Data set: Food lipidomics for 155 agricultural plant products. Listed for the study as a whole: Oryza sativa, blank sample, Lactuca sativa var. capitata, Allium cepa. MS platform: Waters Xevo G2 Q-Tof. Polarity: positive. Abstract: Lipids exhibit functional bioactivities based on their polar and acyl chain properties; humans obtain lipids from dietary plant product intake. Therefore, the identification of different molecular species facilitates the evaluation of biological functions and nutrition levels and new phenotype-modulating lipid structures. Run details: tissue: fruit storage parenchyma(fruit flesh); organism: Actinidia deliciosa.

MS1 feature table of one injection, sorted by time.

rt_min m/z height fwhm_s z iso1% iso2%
3.25 580.456 1.1e3 3 1 55 18
3.26 383.369 2.0e3 2 1 35 -
3.27 584.424 2.3e3 5 - - -
3.27 585.426 2.2e3 3 - - -
3.27 383.363 1.7e3 3 - - -
3.28 597.412 2.8e3 3 - - -
3.29 395.367 5.3e3 4 1 32 -
3.30 592.457 4.6e3 3 1 50 -
3.35 338.341 2.7e4 4 1 25 -
3.35 149.024 1.1e3 17 - - -
3.36 577.447 6.2e3 4 1 37 -
3.36 483.383 1.4e3 5 - - -
3.38 599.430 3.5e3 7 1 49 5
3.38 858.542 2.6e3 5 - - -
3.39 397.382 3.5e4 5 1 30 4
3.39 594.474 2.5e4 6 1 38 5
3.39 1170.922 2.1e3 6 1 111 -
3.39 597.486 1.3e3 6 - - -
3.39 596.489 1.3e3 6 - - -
3.41 1175.874 3.0e3 7 1 73 -
3.41 874.552 2.2e3 4 - - -
3.45 410.317 9.9e3 4 1 38 -
3.46 555.488 5.3e3 4 - - -
3.46 519.223 3.0e3 3 1 29 -
3.46 409.309 4.4e3 4 - - -
3.46 519.227 3.1e3 3 - - -
3.46 517.219 2.9e3 2 - - -
3.46 419.311 1.6e3 9 - - -
3.48 568.425 1.3e4 3 1 49 11
3.49 551.424 2.0e3 4 - - -
3.50 610.472 1.8e3 3 1 27 -
3.52 959.571 5.8e3 5 1 62 -
3.52 996.658 1.1e3 5 - - -
3.53 954.615 6.7e4 5 1 54 18
3.53 613.482 3.5e3 4 1 39 -
3.53 968.638 1.4e3 4 - - -
3.55 833.516 1.7e4 5 1 60 -
3.55 850.545 1.7e4 5 1 51 14
3.55 573.486 1.5e4 5 1 39 -
3.55 445.366 1.3e3 5 - - -
